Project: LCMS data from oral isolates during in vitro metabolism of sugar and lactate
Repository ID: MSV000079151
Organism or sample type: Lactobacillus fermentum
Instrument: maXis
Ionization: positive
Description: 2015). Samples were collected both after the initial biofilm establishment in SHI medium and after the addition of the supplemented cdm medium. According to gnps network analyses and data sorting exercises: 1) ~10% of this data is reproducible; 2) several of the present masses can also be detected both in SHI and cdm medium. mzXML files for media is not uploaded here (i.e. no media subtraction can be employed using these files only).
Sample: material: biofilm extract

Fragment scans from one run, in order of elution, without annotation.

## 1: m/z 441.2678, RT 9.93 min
Mass       intensity
=====================
123.119    6
137.069    6
199.119    7
235.126    6
240.031    6
240.108    6
251.985    6
259.118    7
262.999    6
354.801    6
375.356    6
383.949    6
412.652    7
419.322    6
421.296    8
438.348    6
439.324    6
441.266    100

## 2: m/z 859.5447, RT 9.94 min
Mass       intensity
=====================
135.003    5
199.091    6
259.111    6
259.159    6
266.139    6
284.107    5
306.960    5
385.233    7
473.246    5
506.197    5
524.845    5
645.790    5
661.333    7
699.901    5
768.491    5
785.471    5
856.465    6
859.540    100

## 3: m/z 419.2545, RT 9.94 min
Mass       intensity
=====================
130.998    13
139.123    12
179.992    10
184.074    11
184.122    10
207.992    11
243.121    14
246.040    12
269.189    12
278.908    12
293.192    12
351.033    10
378.307    12
390.261    11
407.084    11
412.131    13
417.237    11
419.249    100

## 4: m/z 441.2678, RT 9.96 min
Mass       intensity
=====================
152.060    7
229.104    5
243.114    7
252.124    5
253.076    5
262.131    6
270.284    6
273.137    7
303.164    5
332.052    5
350.157    6
367.188    6
378.075    6
427.409    6
439.077    7
439.168    7
439.266    6
441.263    100

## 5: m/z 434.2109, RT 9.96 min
Mass       intensity
=====================
172.118    16
221.090    11
229.092    10
279.224    12
301.141    11
334.199    12
344.144    16
359.157    15
360.162    14
375.028    12
386.155    12
391.012    12
397.734    12
399.423    12
404.162    57
419.183    43
425.305    12
434.206    100

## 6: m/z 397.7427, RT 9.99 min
Mass       intensity
=====================
121.069    19
128.155    20
142.000    28
157.095    20
173.080    25
211.141    24
247.939    20
264.272    21
288.999    23
318.010    21
336.006    21
338.220    27
356.990    20
363.938    20
389.239    23
394.155    21
395.725    22
397.744    100

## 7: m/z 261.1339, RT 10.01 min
Mass       intensity
=====================
95.087     7
126.924    8
147.093    8
162.959    8
164.944    11
172.118    7
172.991    10
176.969    12
191.932    10
193.097    8
203.135    8
221.153    8
233.067    7
234.001    12
238.971    7
245.145    8
259.283    8
261.132    100

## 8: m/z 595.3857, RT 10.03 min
Mass       intensity
=====================
113.056    4
188.064    5
199.055    4
199.125    4
201.070    4
243.119    4
300.030    4
327.230    8
367.097    4
397.033    6
435.208    4
509.227    4
509.277    9
511.099    4
567.217    9
569.237    7
573.814    4
595.381    100

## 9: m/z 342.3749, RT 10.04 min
Mass       intensity
=====================
105.031    8
157.103    10
157.175    9
172.173    9
188.968    8
210.222    10
212.238    8
230.250    12
260.979    7
262.028    8
301.083    7
310.305    11
312.199    10
320.920    7
321.219    10
324.219    8
324.362    7
342.373    100

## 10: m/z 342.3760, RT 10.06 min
Mass       intensity
=====================
112.965    5
157.098    5
158.147    5
163.078    4
174.189    4
212.247    5
230.247    8
271.900    5
276.997    5
277.922    5
292.984    5
295.935    4
299.131    5
323.188    7
324.373    6
325.377    5
331.212    5
342.371    100

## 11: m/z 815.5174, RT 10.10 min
Mass       intensity
=====================
135.003    18
184.073    90
185.076    13
257.981    13
300.319    14
331.168    13
359.023    13
449.881    13
556.916    15
572.275    13
639.836    14
656.638    14
677.874    15
750.392    13
780.676    16
791.573    17
813.670    29
815.514    100

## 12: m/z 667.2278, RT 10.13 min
Mass       intensity
=====================
156.137    13
184.079    3
199.133    4
276.153    3
298.164    3
326.872    4
341.213    3
342.369    3
343.219    9
345.107    100
345.244    4
346.111    27
346.276    4
347.106    10
348.037    3
552.352    3
571.173    3
598.404    3

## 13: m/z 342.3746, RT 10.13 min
Mass       intensity
=====================
98.974     16
105.034    23
156.139    32
163.072    14
163.109    17
165.064    18
174.884    17
177.987    15
185.106    14
186.922    13
227.967    19
247.121    16
268.129    17
286.315    13
301.089    13
320.980    13
322.283    17
342.372    100

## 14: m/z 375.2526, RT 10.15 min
Mass       intensity
=====================
148.938    13
184.073    8
201.166    12
212.172    8
287.016    8
287.947    8
293.935    9
295.032    7
306.110    8
311.661    13
313.226    7
324.914    7
327.344    8
330.061    8
335.182    8
343.740    10
372.716    10
375.252    100

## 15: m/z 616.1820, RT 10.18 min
Mass       intensity
=====================
166.086    18
226.952    12
230.779    12
240.003    13
253.130    12
319.172    12
320.863    13
345.096    16
348.100    15
360.998    13
498.133    13
507.048    13
555.170    12
557.160    71
558.164    38
558.561    15
614.168    12
616.174    100

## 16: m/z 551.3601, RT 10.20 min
Mass       intensity
=====================
107.964    4
133.084    5
139.073    7
150.123    5
184.074    10
215.089    8
255.078    5
271.313    5
272.961    4
303.140    4
338.938    4
345.088    4
349.881    5
451.001    4
477.511    4
488.182    5
522.823    4
551.355    100

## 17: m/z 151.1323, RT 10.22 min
Mass       intensity
=====================
91.056     2
120.081    5
122.101    3
132.006    2
134.097    33
135.104    100
136.108    9
151.131    18

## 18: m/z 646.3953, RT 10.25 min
Mass       intensity
=====================
165.097    9
308.266    8
325.194    7
327.227    7
331.233    8
345.097    8
369.113    8
541.058    7
566.264    9
568.226    8
573.166    8
573.800    7
578.826    7
600.256    8
615.155    7
644.009    100
644.193    15
644.279    7

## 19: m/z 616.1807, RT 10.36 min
Mass       intensity
=====================
183.027    13
266.977    9
285.124    9
313.166    8
327.237    13
352.081    11
488.903    9
491.061    9
541.354    9
556.156    10
557.159    44
558.167    28
572.042    10
577.515    10
602.003    8
614.181    21
614.232    12
616.176    100

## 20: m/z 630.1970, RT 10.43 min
Mass       intensity
=====================
248.886    12
327.228    100
328.238    34
328.320    12
338.264    11
343.213    11
376.023    11
407.229    11
471.127    12
517.131    14
536.996    13
557.158    13
574.472    13
589.171    13
611.404    12
620.695    11
628.180    19
630.205    12

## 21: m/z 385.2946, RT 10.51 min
Mass       intensity
=====================
133.077    14
149.057    12
184.941    13
188.957    13
200.208    12
216.996    11
287.320    12
301.884    11
324.323    11
325.210    14
327.231    24
334.232    12
345.976    13
348.297    12
357.009    12
376.274    12
383.301    13
385.290    100

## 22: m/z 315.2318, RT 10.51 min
Mass       intensity
=====================
120.080    17
133.052    13
148.074    24
180.051    15
181.930    14
207.103    9
230.882    9
239.245    12
240.074    14
241.157    14
247.243    13
248.895    8
274.080    14
281.189    17
295.185    9
312.336    15
313.215    17
315.230    100

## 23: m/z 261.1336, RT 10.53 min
Mass       intensity
=====================
131.001    8
132.926    6
135.084    10
185.908    6
202.031    7
203.147    6
218.953    6
222.175    7
227.940    8
237.021    6
252.127    8
258.276    7
259.204    7
259.278    14
261.131    100

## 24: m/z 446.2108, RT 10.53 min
Mass       intensity
=====================
133.077    10
135.089    11
259.105    10
262.067    11
268.106    12
301.106    10
359.172    13
366.289    12
372.170    12
373.192    10
385.147    15
411.005    10
414.180    11
418.211    13
426.319    10
436.845    11
436.970    11
446.205    100

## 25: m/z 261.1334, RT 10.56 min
Mass       intensity
=====================
107.048    7
151.029    9
173.017    6
197.122    8
200.878    10
215.974    6
221.019    10
228.981    13
231.954    10
238.021    8
259.095    7
259.207    6
259.278    10
261.131    100

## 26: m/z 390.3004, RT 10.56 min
Mass       intensity
=====================
149.025    12
180.957    12
208.029    11
212.926    11
220.904    13
233.119    13
250.065    14
257.918    12
294.287    12
298.965    18
299.985    12
313.952    15
348.994    13
360.254    12
370.119    15
372.269    13
380.769    11
390.297    100

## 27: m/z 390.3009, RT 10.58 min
Mass       intensity
=====================
136.967    6
184.952    6
227.012    7
227.060    6
235.062    8
258.039    6
269.258    6
317.095    7
318.095    7
329.254    7
332.662    8
335.211    6
345.231    6
349.003    16
353.958    7
369.954    6
371.752    7
390.297    100

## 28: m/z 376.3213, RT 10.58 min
Mass       intensity
=====================
172.078    11
186.924    9
231.929    9
235.165    8
236.975    8
237.969    7
258.829    11
265.217    8
271.972    9
272.902    9
287.907    7
295.117    6
311.833    8
311.960    9
315.162    10
347.158    9
353.030    10
376.317    100

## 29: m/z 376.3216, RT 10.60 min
Mass       intensity
=====================
133.960    10
168.950    10
180.141    12
182.083    9
188.952    11
196.176    8
221.946    9
266.922    8
273.037    10
278.828    9
302.939    12
304.990    11
309.208    10
310.212    9
315.301    8
331.201    9
365.132    9
376.318    100

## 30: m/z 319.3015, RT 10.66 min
Mass       intensity
=====================
127.074    59
156.888    74
158.927    88
166.936    74
172.931    58
177.165    91
183.118    61
197.083    61
213.158    88
243.055    100
257.196    62
258.951    79
264.139    85
273.217    77
279.194    74
285.171    65
301.220    68
317.208    83

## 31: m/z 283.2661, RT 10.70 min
Mass       intensity
=====================
122.971    27
122.993    13
163.905    23
169.097    21
186.093    17
195.138    24
200.202    19
211.150    21
212.131    34
213.947    21
223.084    30
224.152    22
250.137    24
257.228    25
262.886    21
265.214    19
280.133    16
283.265    100

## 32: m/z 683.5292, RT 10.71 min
Mass       intensity
=====================
322.270    12
326.237    15
338.237    100
339.238    16
356.247    65
357.246    13
376.263    8
380.230    9
383.259    9
384.241    57
385.246    11
386.241    40
387.243    10
402.261    12
637.519    21
638.525    15
639.520    8
683.524    97

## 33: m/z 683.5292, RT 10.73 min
Mass       intensity
=====================
308.229    14
324.220    11
326.233    17
338.237    100
339.238    10
344.247    14
356.247    54
357.247    17
379.268    11
380.231    12
382.224    13
384.242    50
385.245    24
386.238    16
556.818    8
622.527    8
637.520    26
683.522    79

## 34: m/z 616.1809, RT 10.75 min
Mass       intensity
=====================
313.212    12
315.229    57
316.228    21
319.221    22
319.260    14
321.173    17
322.271    59
323.277    24
338.242    15
464.395    16
468.909    22
498.161    22
532.928    13
557.162    36
558.163    40
559.173    15
567.818    15
616.175    100

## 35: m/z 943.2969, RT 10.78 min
Mass       intensity
=====================
322.271    100
323.275    30
324.244    5
324.280    10
362.926    5
450.899    4
467.217    4
639.519    4
640.571    5
644.014    19
645.426    5
646.023    5
647.870    5
681.116    5
731.654    4
795.436    4
876.117    5
926.636    5

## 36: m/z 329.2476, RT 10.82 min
Mass       intensity
=====================
132.988    7
183.011    9
204.964    7
217.111    9
229.032    9
247.053    7
257.081    8
261.124    7
267.117    8
281.837    12
282.272    7
286.311    7
287.328    11
314.196    7
319.086    7
327.175    7
327.229    31
329.245    100

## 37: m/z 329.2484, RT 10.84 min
Mass       intensity
=====================
157.003    9
172.934    12
194.069    10
210.199    12
236.054    12
241.086    9
255.094    9
264.062    9
286.307    14
287.318    11
289.195    8
298.704    10
300.157    8
304.292    11
306.682    10
315.845    8
327.230    34
329.245    100

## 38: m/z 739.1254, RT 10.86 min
Mass       intensity
=====================
116.053    53
139.036    13
172.118    100
173.114    19
184.076    22
254.039    14
307.962    14
323.270    14
370.923    13
376.328    14
393.302    13
401.030    39
419.051    15
460.893    17
477.811    17
559.898    17
645.006    17
739.118    50

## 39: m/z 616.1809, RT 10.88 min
Mass       intensity
=====================
254.125    12
254.928    13
267.859    11
314.859    17
322.279    13
381.022    11
401.941    12
437.124    12
461.462    12
465.335    14
481.346    11
484.149    11
499.147    11
557.160    63
558.169    31
570.180    14
572.180    12
616.174    100

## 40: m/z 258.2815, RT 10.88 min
Mass       intensity
=====================
119.080    100
128.993    47
131.108    42
133.155    43
175.028    55
187.873    49
197.914    43
199.116    57
207.029    59
214.987    80
215.197    76
222.979    32
225.934    49
242.132    45
243.065    68

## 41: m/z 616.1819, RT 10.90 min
Mass       intensity
=====================
190.924    9
296.922    9
329.244    9
337.116    10
340.909    10
368.876    10
410.251    12
480.918    9
497.135    10
543.148    11
548.514    9
557.162    52
558.170    16
559.158    10
566.359    9
614.178    11
614.356    10
616.176    100

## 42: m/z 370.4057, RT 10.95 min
Mass       intensity
=====================
145.022    11
163.048    11
184.207    10
198.971    10
221.932    12
224.939    10
231.248    11
247.923    11
256.960    11
287.280    10
310.226    12
327.221    16
328.234    10
329.949    14
348.008    14
349.997    10
368.394    11
370.403    100

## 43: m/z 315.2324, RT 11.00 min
Mass       intensity
=====================
149.062    61
195.077    61
207.032    42
209.084    52
218.033    49
227.135    60
248.233    47
249.939    82
261.146    100
264.130    80
268.296    42
273.093    38
293.905    42
294.065    49
299.985    78
311.759    37
313.205    51
313.369    51

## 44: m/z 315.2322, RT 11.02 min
Mass       intensity
=====================
149.069    10
158.891    9
176.937    12
181.051    8
211.060    8
228.869    8
233.228    5
234.952    12
247.243    12
258.125    8
266.256    11
268.035    9
268.292    9
281.163    12
293.120    10
315.228    100

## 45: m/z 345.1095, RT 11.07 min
Mass       intensity
=====================
135.004    13
156.141    73
157.140    14
184.076    11
209.009    13
221.114    12
270.881    12
275.988    12
285.175    9
285.212    11
286.323    13
287.323    15
302.223    11
314.150    11
338.060    17
340.226    10
343.216    28
345.105    100

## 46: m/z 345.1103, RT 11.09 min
Mass       intensity
=====================
101.078    3
105.033    3
131.085    4
133.096    4
156.138    24
164.946    5
184.073    5
189.069    4
230.000    4
269.232    3
288.880    3
295.942    3
303.907    4
325.227    3
335.155    4
335.740    4
343.176    3
345.106    100

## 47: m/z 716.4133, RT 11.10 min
Mass       intensity
=====================
113.022    11
143.082    9
156.138    11
184.070    39
185.068    11
283.282    11
304.262    10
327.222    10
345.106    86
346.106    11
347.971    9
353.285    9
394.290    100
395.295    33
566.946    11
573.829    9
577.554    13
620.989    13

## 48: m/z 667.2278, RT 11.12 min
Mass       intensity
=====================
100.077    5
156.139    24
158.962    4
243.891    4
301.230    6
304.983    3
345.106    100
346.110    12
347.098    12
348.105    8
369.866    5
429.019    4
472.147    4
512.877    3
517.371    4
595.263    4
622.035    3
665.351    4

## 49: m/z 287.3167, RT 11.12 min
Mass       intensity
=====================
95.083     22
109.109    25
110.107    20
121.100    20
131.089    29
149.133    45
187.150    22
205.020    20
217.163    25
225.985    24
227.037    24
229.204    24
262.937    22
264.078    22
269.225    33
285.220    27
285.296    20
287.315    100

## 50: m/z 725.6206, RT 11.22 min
Mass       intensity
=====================
164.009    12
184.076    10
204.081    9
226.952    9
374.046    9
374.302    100
375.005    12
375.308    65
396.917    9
438.077    11
469.099    8
509.889    10
585.553    9
656.985    8
660.422    10
692.926    9
697.428    13
723.467    10

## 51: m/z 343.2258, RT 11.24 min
Mass       intensity
=====================
151.928    10
181.152    8
184.074    11
184.938    9
220.091    10
226.952    10
227.823    6
250.255    10
265.269    8
282.051    8
285.175    6
295.203    8
299.289    9
318.099    8
321.159    8
326.203    9
331.215    7
343.224    100

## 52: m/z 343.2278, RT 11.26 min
Mass       intensity
=====================
125.001    9
168.968    13
184.081    10
226.835    6
230.214    9
250.247    7
268.136    10
282.964    7
283.286    7
286.982    7
287.202    11
287.313    11
305.265    6
311.289    6
322.258    7
324.208    9
341.270    11
343.226    100

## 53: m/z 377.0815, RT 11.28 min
Mass       intensity
=====================
136.076    9
156.141    12
188.916    9
196.126    7
213.979    8
236.976    8
239.960    8
252.889    8
287.232    10
288.211    8
316.206    8
327.049    9
330.821    9
369.285    9
371.184    9
374.301    13
375.307    20
377.078    100

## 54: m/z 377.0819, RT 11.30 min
Mass       intensity
=====================
129.885    4
137.128    5
156.138    7
162.943    4
172.115    5
180.954    4
195.121    5
243.987    4
266.204    5
285.165    3
308.976    6
313.200    5
315.920    4
365.767    6
374.299    18
374.370    4
375.307    6
377.079    100

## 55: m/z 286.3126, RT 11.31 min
Mass       intensity
=====================
117.069    12
121.067    10
131.090    13
140.896    10
141.061    10
141.125    10
181.166    16
186.944    10
206.202    10
219.212    12
231.182    11
235.862    10
248.974    11
267.208    13
268.263    10
269.243    11
284.346    9
286.310    100

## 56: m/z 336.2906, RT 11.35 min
Mass       intensity
=====================
135.001    7
151.141    7
158.095    5
184.070    11
212.009    6
215.086    9
229.867    5
231.938    5
250.247    7
255.892    6
267.162    5
269.049    7
286.942    7
295.175    5
307.159    6
311.085    8
334.261    5
336.286    100

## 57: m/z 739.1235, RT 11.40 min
Mass       intensity
=====================
116.052    26
117.055    8
146.982    8
172.116    100
173.116    13
174.112    7
226.949    5
310.917    5
401.022    69
401.179    5
402.026    18
403.020    56
419.038    14
424.841    5
424.895    5
542.332    5
644.025    6
739.116    86

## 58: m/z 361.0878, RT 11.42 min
Mass       intensity
=====================
116.054    17
117.063    4
118.048    5
123.119    4
172.116    100
173.120    19
174.108    4
179.066    5
184.092    4
184.987    4
211.835    5
228.911    5
266.265    4
269.219    5
285.128    5
317.176    5
330.944    4
361.083    10

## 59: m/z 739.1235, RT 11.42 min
Mass       intensity
=====================
95.087     4
116.053    19
118.049    6
172.116    100
173.118    12
175.118    4
304.115    4
401.024    55
402.023    5
403.023    33
404.017    12
419.040    7
421.039    5
428.327    4
567.904    3
636.919    4
737.376    4
739.117    76

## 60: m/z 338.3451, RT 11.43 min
Mass       intensity
=====================
97.102     8
116.053    30
117.060    5
125.101    5
172.115    100
173.118    11
174.113    6
174.991    6
230.942    6
237.215    5
273.175    5
276.917    4
297.220    5
298.164    4
317.187    6
321.323    6
336.148    4
336.272    4
